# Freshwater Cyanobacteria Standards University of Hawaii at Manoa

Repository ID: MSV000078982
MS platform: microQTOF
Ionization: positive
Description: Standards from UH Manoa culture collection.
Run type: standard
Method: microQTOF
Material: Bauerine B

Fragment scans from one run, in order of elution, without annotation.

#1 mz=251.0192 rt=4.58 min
201.0249 ... 4
215.0424 ... 8
216.0494 ... 13
235.9945 ... 100
236.9976 ... 13
237.9918 ... 43
251.0191 ... 87

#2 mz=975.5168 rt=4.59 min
278.1956 ... 67
340.1176 ... 55
341.1137 ... 12
342.1168 ... 20
343.1123 ... 14
358.1311 ... 10
367.1270 ... 93
368.1239 ... 12
369.1260 ... 26
385.1378 ... 19
394.1377 ... 10
644.3097 ... 46
645.3138 ... 15
646.3203 ... 15
671.3226 ... 100
672.3249 ... 48
673.3173 ... 55
674.3167 ... 13

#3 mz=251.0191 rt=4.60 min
215.0401 ... 7
216.0484 ... 14
235.9947 ... 100
236.9951 ... 13
237.9914 ... 48
251.0188 ... 89

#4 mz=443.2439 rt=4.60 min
161.0052 ... 6
180.1025 ... 8
208.1212 ... 7
220.1151 ... 7
233.0577 ... 8
251.0141 ... 8
276.1809 ... 8
278.0970 ... 6
301.1562 ... 9
313.1092 ... 17
331.1234 ... 7
338.1049 ... 6
358.2333 ... 6
371.1854 ... 10
376.0771 ... 7
425.2303 ... 73
426.2357 ... 19
443.2466 ... 100

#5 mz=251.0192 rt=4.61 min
201.0252 ... 6
215.0422 ... 5
216.0486 ... 16
235.9943 ... 100
236.9988 ... 10
237.9928 ... 42
251.0187 ... 90

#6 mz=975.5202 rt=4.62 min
278.1958 ... 47
279.2002 ... 9
340.1160 ... 30
341.1226 ... 10
342.1110 ... 12
358.1198 ... 10
367.1273 ... 57
369.1214 ... 17
386.1324 ... 9
394.1348 ... 11
619.2996 ... 9
644.3065 ... 36
645.3148 ... 12
646.3138 ... 17
671.3208 ... 100
672.3307 ... 40
673.3227 ... 46
674.3217 ... 14

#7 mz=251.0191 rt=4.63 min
201.0270 ... 5
215.0411 ... 6
216.0494 ... 14
235.9952 ... 100
236.9982 ... 12
237.9917 ... 46
251.0186 ... 88

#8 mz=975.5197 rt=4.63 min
278.1938 ... 54
279.1996 ... 13
340.1177 ... 71
341.1165 ... 13
342.1141 ... 18
343.1114 ... 11
367.1258 ... 70
369.1245 ... 31
385.1288 ... 12
394.1335 ... 16
617.3006 ... 16
644.3094 ... 52
645.3102 ... 19
646.3086 ... 14
671.3203 ... 100
672.3183 ... 67
673.3168 ... 71
674.3224 ... 32

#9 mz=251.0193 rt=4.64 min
201.0260 ... 5
215.0417 ... 8
216.0478 ... 10
235.9949 ... 100
236.9967 ... 14
237.9919 ... 47
251.0186 ... 94

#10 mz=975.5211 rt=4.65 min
182.1012 ... 8
278.1943 ... 48
279.1918 ... 8
340.1167 ... 57
342.1111 ... 12
358.1260 ... 9
367.1274 ... 56
369.1252 ... 20
370.1303 ... 13
394.1407 ... 11
395.1351 ... 8
617.2936 ... 8
644.3074 ... 25
645.3090 ... 18
671.3195 ... 100
672.3232 ... 39
673.3155 ... 21
674.3217 ... 14

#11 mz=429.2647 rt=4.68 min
169.1286 ... 1
184.9084 ... 2
189.0125 ... 1
251.0141 ... 1
265.0407 ... 1
267.0578 ... 1
289.0995 ... 1
301.1431 ... 8
311.2951 ... 1
317.1422 ... 16
318.1378 ... 2
321.1224 ... 1
357.0519 ... 1
372.3530 ... 1
386.1818 ... 1
390.1126 ... 1
427.2242 ... 1
429.2637 ... 100

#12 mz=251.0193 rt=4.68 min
201.0247 ... 6
215.0407 ... 7
216.0505 ... 14
235.9940 ... 100
236.9968 ... 12
237.9925 ... 47
251.0188 ... 77

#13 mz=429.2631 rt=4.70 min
184.8928 ... 31
187.0023 ... 13
251.0179 ... 46
262.9865 ... 21
269.0058 ... 28
281.2524 ... 6
291.0537 ... 15
301.0451 ... 11
301.1558 ... 12
311.2978 ... 9
317.1446 ... 42
318.1707 ... 10
339.3185 ... 8
344.2209 ... 6
389.2444 ... 8
393.2540 ... 12
427.2956 ... 29
429.2640 ... 100

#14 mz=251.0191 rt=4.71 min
201.0279 ... 4
215.0418 ... 7
216.0486 ... 14
235.9946 ... 100
236.9960 ... 14
237.9925 ... 48
251.0186 ... 83

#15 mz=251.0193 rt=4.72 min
201.0271 ... 5
215.0417 ... 5
216.0472 ... 15
235.9947 ... 100
236.9978 ... 9
237.9913 ... 46
251.0186 ... 93

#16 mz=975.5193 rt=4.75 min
278.1943 ... 50
279.2007 ... 11
340.1129 ... 65
342.1201 ... 22
367.1277 ... 46
368.1265 ... 13
369.1226 ... 23
370.1220 ... 12
394.1328 ... 12
617.2967 ... 9
619.3069 ... 8
644.3064 ... 36
645.3037 ... 12
646.3162 ... 15
671.3218 ... 100
672.3268 ... 42
673.3193 ... 57
674.3173 ... 17

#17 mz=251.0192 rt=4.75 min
215.0404 ... 7
216.0484 ... 11
235.9946 ... 100
236.9972 ... 10
237.9925 ... 45
251.0189 ... 84

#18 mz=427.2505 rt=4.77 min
301.1458 ... 17
302.1465 ... 2
315.1248 ... 18
316.1245 ... 3
317.1310 ... 2
427.2496 ... 100

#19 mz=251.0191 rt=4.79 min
215.0414 ... 9
216.0495 ... 14
235.9947 ... 100
236.9976 ... 11
237.9923 ... 38
251.0190 ... 69

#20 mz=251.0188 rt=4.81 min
201.0271 ... 8
215.0406 ... 11
216.0485 ... 14
235.9947 ... 100
236.9999 ... 13
237.9923 ... 60
238.9934 ... 4
251.0184 ... 85

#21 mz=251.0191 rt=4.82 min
201.0252 ... 5
215.0388 ... 7
216.0480 ... 10
217.0456 ... 4
235.9948 ... 100
236.9984 ... 13
237.9914 ... 45
251.0193 ... 82

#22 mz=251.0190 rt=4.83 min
201.0257 ... 4
215.0445 ... 6
216.0500 ... 17
235.9943 ... 94
236.9977 ... 10
237.9922 ... 44
251.0183 ... 100

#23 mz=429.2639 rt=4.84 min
251.9736 ... 3
253.0177 ... 2
262.9962 ... 4
264.9577 ... 3
266.9224 ... 2
268.9924 ... 2
286.0512 ... 4
297.1096 ... 3
301.1395 ... 11
311.2893 ... 3
315.1247 ... 6
317.1406 ... 20
318.1252 ... 4
319.1493 ... 7
344.4101 ... 5
389.1564 ... 3
427.2476 ... 40
429.2603 ... 100

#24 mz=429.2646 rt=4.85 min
189.0213 ... 1
208.8852 ... 1
228.9788 ... 1
232.0856 ... 1
262.9942 ... 1
269.0055 ... 1
284.8773 ... 1
301.1472 ... 5
302.1522 ... 2
304.0054 ... 1
315.1247 ... 2
317.1400 ... 14
318.1401 ... 4
325.2133 ... 1
369.2353 ... 1
388.2766 ... 1
427.2411 ... 6
429.2633 ... 100

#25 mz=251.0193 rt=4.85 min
201.0248 ... 6
215.0387 ... 7
216.0513 ... 12
218.0464 ... 6
235.9934 ... 100
236.9969 ... 13
237.9926 ... 43
238.9939 ... 5
251.0179 ... 85

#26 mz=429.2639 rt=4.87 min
169.1286 ... 2
251.0141 ... 1
262.9796 ... 1
273.1865 ... 1
301.1448 ... 11
302.1520 ... 3
315.1145 ... 3
316.1273 ... 2
317.1410 ... 20
318.1492 ... 3
319.8329 ... 2
345.2093 ... 6
347.2076 ... 1
357.2205 ... 2
367.1925 ... 1
384.2551 ... 2
427.2521 ... 12
429.2628 ... 100

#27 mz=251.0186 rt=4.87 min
201.0265 ... 6
215.0416 ... 6
216.0517 ... 11
235.9946 ... 100
236.9961 ... 9
237.9912 ... 58
251.0178 ... 89

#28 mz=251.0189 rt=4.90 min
201.0247 ... 6
215.0408 ... 7
216.0494 ... 13
235.9948 ... 100
236.9963 ... 9
237.9916 ... 57
251.0179 ... 78

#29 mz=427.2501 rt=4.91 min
301.1440 ... 100
302.1474 ... 19
315.1249 ... 11
425.2899 ... 35
427.2499 ... 82

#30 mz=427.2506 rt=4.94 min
189.0300 ... 2
301.1472 ... 11
302.1519 ... 4
315.1243 ... 33
316.1290 ... 9
317.1398 ... 20
318.1504 ... 2
425.2956 ... 3
427.2497 ... 100

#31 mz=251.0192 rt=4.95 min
215.0396 ... 8
216.0477 ... 17
235.9948 ... 100
236.9986 ... 12
237.9921 ... 43
251.0195 ... 76

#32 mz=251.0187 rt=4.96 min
201.0254 ... 4
215.0419 ... 11
216.0476 ... 19
235.9943 ... 100
236.9947 ... 16
237.9914 ... 57
251.0182 ... 81

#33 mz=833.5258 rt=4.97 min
315.1255 ... 8
427.2499 ... 100
428.2511 ... 25
429.2580 ... 10

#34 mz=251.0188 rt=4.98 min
201.0254 ... 7
215.0422 ... 7
216.0501 ... 14
235.9940 ... 100
236.9975 ... 12
237.9920 ... 47
251.0178 ... 95

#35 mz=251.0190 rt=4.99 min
201.0271 ... 7
215.0414 ... 6
216.0465 ... 18
235.9954 ... 100
236.9979 ... 17
237.9932 ... 49
251.0186 ... 97

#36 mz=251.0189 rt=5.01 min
201.0253 ... 6
215.0406 ... 6
216.0493 ... 16
218.0455 ... 4
235.9944 ... 100
236.9975 ... 16
237.9932 ... 38
251.0192 ... 90

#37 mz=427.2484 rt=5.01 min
228.9885 ... 9
285.8572 ... 6
301.1409 ... 17
302.1411 ... 11
303.1391 ... 6
315.1340 ... 33
316.1273 ... 11
317.1482 ... 9
337.2902 ... 6
341.1881 ... 9
342.1661 ... 6
367.9503 ... 5
371.2222 ... 13
383.0066 ... 7
383.1812 ... 4
424.4663 ... 7
425.2965 ... 16
427.2533 ... 100

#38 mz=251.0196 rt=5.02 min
201.0269 ... 6
215.0407 ... 8
216.0493 ... 11
235.9947 ... 100
236.9978 ... 15
237.9912 ... 52
251.0182 ... 95

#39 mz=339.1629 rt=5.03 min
196.1151 ... 24
221.0997 ... 23
258.1231 ... 14
261.1325 ... 19
294.9709 ... 29
303.3056 ... 23
305.0176 ... 19
339.1614 ... 100

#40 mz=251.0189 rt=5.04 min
201.0266 ... 5
215.0395 ... 9
216.0482 ... 9
218.0492 ... 4
235.9953 ... 100
236.9986 ... 10
237.9927 ... 42
251.0185 ... 93

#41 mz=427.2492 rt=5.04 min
189.0125 ... 2
212.2149 ... 1
251.0040 ... 3
261.1428 ... 2
284.8127 ... 3
301.1451 ... 31
301.2885 ... 2
301.7389 ... 1
302.1528 ... 9
315.1229 ... 18
316.1298 ... 7
342.1661 ... 2
344.2327 ... 3
356.1370 ... 2
371.1608 ... 2
425.3202 ... 7
425.4913 ... 3
427.2509 ... 100

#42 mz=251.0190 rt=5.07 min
201.0254 ... 9
215.0391 ... 9
216.0484 ... 14
235.9955 ... 100
236.9969 ... 14
237.9930 ... 42
251.0186 ... 93

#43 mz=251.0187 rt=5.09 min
201.0249 ... 5
215.0414 ... 8
216.0473 ... 18
218.0496 ... 4
235.9955 ... 100
236.9987 ... 10
237.9923 ... 57
251.0182 ... 95

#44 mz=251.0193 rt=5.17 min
215.0434 ... 6
216.0490 ... 16
235.9954 ... 100
236.9981 ... 13
237.9925 ... 44
251.0191 ... 89

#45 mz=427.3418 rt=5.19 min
251.0293 ... 2
253.0076 ... 3
262.9796 ... 1
286.9899 ... 2
315.1194 ... 2
334.2066 ... 1
343.1336 ... 2
345.1795 ... 2
384.4425 ... 1
385.0177 ... 1
385.1809 ... 21
386.1849 ... 6
387.1932 ... 2
410.4269 ... 2
424.4710 ... 2
425.2926 ... 2
425.4729 ... 2
427.3406 ... 100

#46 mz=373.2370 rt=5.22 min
301.2170 ... 84
302.2205 ... 15
373.2367 ... 100

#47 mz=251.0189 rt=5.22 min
201.0250 ... 5
215.0440 ... 7
216.0491 ... 14
218.0478 ... 4
235.9951 ... 100
236.9971 ... 12
237.9918 ... 52
251.0185 ... 86

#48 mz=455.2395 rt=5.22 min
301.2171 ... 29
302.2215 ... 7
373.2355 ... 100
374.2365 ... 27
452.2970 ... 4

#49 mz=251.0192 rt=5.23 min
201.0254 ... 7
215.0391 ... 11
216.0472 ... 15
235.9941 ... 100
236.9979 ... 12
237.9931 ... 49
251.0192 ... 89

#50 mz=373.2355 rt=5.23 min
301.2180 ... 89
302.2181 ... 44
316.1953 ... 7
325.3398 ... 6
327.2849 ... 7
342.8975 ... 4
369.4250 ... 13
370.4280 ... 13
371.1593 ... 7
371.2041 ... 6
371.2517 ... 10
373.2350 ... 100

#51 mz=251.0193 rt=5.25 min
201.0264 ... 6
215.0430 ... 6
216.0492 ... 12
235.9953 ... 100
236.9976 ... 12
237.9919 ... 53
251.0186 ... 85

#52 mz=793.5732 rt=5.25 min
251.0202 ... 1
254.9988 ... 1
265.1756 ... 1
291.8917 ... 1
301.2332 ... 1
541.0474 ... 1
551.2668 ... 1
698.9744 ... 1
706.5449 ... 1
711.4038 ... 1
713.8496 ... 1
760.9971 ... 1
775.3785 ... 1
781.9956 ... 1
790.8754 ... 1
791.5025 ... 2
791.8231 ... 1
793.5717 ... 100

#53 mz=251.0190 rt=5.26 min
215.0412 ... 5
216.0502 ... 12
235.9953 ... 100
236.9962 ... 10
237.9926 ... 38
251.0192 ... 75

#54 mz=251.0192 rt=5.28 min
201.0262 ... 7
215.0421 ... 8
216.0490 ... 17
235.9950 ... 100
236.9982 ... 13
237.9919 ... 43
251.0182 ... 73

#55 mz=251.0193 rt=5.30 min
215.0417 ... 6
216.0481 ... 14
235.9940 ... 100
236.9984 ... 12
237.9918 ... 48
251.0182 ... 80

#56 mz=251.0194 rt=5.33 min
201.0261 ... 6
215.0405 ... 9
216.0482 ... 15
235.9948 ... 100
236.9989 ... 10
237.9932 ... 41
251.0186 ... 70

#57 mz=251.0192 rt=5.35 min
201.0256 ... 5
215.0410 ... 6
216.0498 ... 14
235.9953 ... 100
236.9979 ... 12
237.9928 ... 41
251.0181 ... 81

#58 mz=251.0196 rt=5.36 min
201.0257 ... 5
215.0402 ... 6
216.0478 ... 12
235.9952 ... 100
236.9979 ... 9
237.9924 ... 39
251.0199 ... 66

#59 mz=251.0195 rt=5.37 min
201.0253 ... 5
215.0420 ... 6
216.0492 ... 12
235.9945 ... 100
236.9986 ... 11
237.9917 ... 47
251.0184 ... 94

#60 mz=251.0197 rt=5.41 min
201.0248 ... 7
215.0410 ... 7
216.0483 ... 19
235.9951 ... 100
236.9973 ... 12
237.9919 ... 48
251.0187 ... 89

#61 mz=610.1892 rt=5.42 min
221.0882 ... 25
239.0983 ... 21
240.1036 ... 8
267.0034 ... 27
268.0063 ... 8
281.0535 ... 30
285.0140 ... 24
286.0134 ... 10
299.0692 ... 26
300.0626 ... 8
355.0732 ... 100
356.0751 ... 39
357.0684 ... 26
400.9889 ... 14
402.9830 ... 10
415.0375 ... 12
418.9970 ... 10
607.3892 ... 13

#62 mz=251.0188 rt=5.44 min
201.0283 ... 5
210.9910 ... 3
215.0379 ... 9
216.0492 ... 8
218.0432 ... 9
219.0572 ... 5
235.8951 ... 3
235.9938 ... 53
237.0012 ... 5
237.9928 ... 39
239.0019 ... 4
251.0168 ... 100

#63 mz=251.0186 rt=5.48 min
215.0413 ... 10
216.0494 ... 15
235.9952 ... 100
236.9968 ... 12
237.9907 ... 44
238.9903 ... 5
251.0182 ... 58

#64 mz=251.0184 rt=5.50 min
201.0229 ... 8
215.0405 ... 10
216.0485 ... 15
218.0433 ... 4
235.9942 ... 100
236.9958 ... 16
237.9917 ... 48
251.0181 ... 80

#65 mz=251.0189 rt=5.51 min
201.0278 ... 5
215.0397 ... 7
216.0508 ... 13
218.0484 ... 5
235.9950 ... 90
236.9991 ... 12
237.9918 ... 48
238.9970 ... 4
251.0182 ... 100

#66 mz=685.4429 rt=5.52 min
253.0718 ... 3
270.2444 ... 1
293.0909 ... 1
344.1972 ... 2
382.1711 ... 2
554.4594 ... 1
597.3618 ... 1
599.9040 ... 3
602.4203 ... 1
620.4203 ... 2
621.1985 ... 1
640.4263 ... 2
653.3641 ... 2
659.5869 ... 2
681.6236 ... 1
682.4576 ... 2
683.5430 ... 14
685.4434 ... 100

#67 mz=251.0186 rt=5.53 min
215.0394 ... 9
216.0494 ... 14
218.0462 ... 4
235.9949 ... 100
236.9991 ... 13
237.9921 ... 50
251.0184 ... 100

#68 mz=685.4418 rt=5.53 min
255.2431 ... 2
274.2727 ... 2
341.3412 ... 3
342.0246 ... 2
410.2978 ... 2
469.2983 ... 2
533.3271 ... 2
537.4208 ... 2
548.1880 ... 2
565.7437 ... 3
582.6679 ... 2
641.9436 ... 2
653.1035 ... 2
681.4600 ... 5
682.4777 ... 3
683.5474 ... 23
683.9294 ... 2
685.4434 ... 100

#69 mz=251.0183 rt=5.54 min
201.0257 ... 6
215.0408 ... 4
216.0494 ... 11
235.9941 ... 100
236.9952 ... 12
237.9929 ... 48
251.0188 ... 92

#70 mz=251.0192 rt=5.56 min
201.0261 ... 9
215.0430 ... 7
216.0496 ... 12
235.9953 ... 100
236.9969 ... 11
237.9928 ... 52
251.0199 ... 100

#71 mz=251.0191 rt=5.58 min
201.0262 ... 7
215.0397 ... 9
216.0475 ... 23
218.0476 ... 5
235.9956 ... 100
236.9983 ... 21
237.9928 ... 68
238.9926 ... 6
251.0191 ... 88

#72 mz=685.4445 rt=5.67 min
685.4429 ... 100

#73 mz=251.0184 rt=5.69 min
166.0622 ... 4
201.0230 ... 10
215.0395 ... 18
216.0467 ... 11
235.9947 ... 100
236.9989 ... 16
237.9923 ... 78
238.9890 ... 4
251.0192 ... 81

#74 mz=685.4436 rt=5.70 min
680.7335 ... 1
685.4440 ... 100
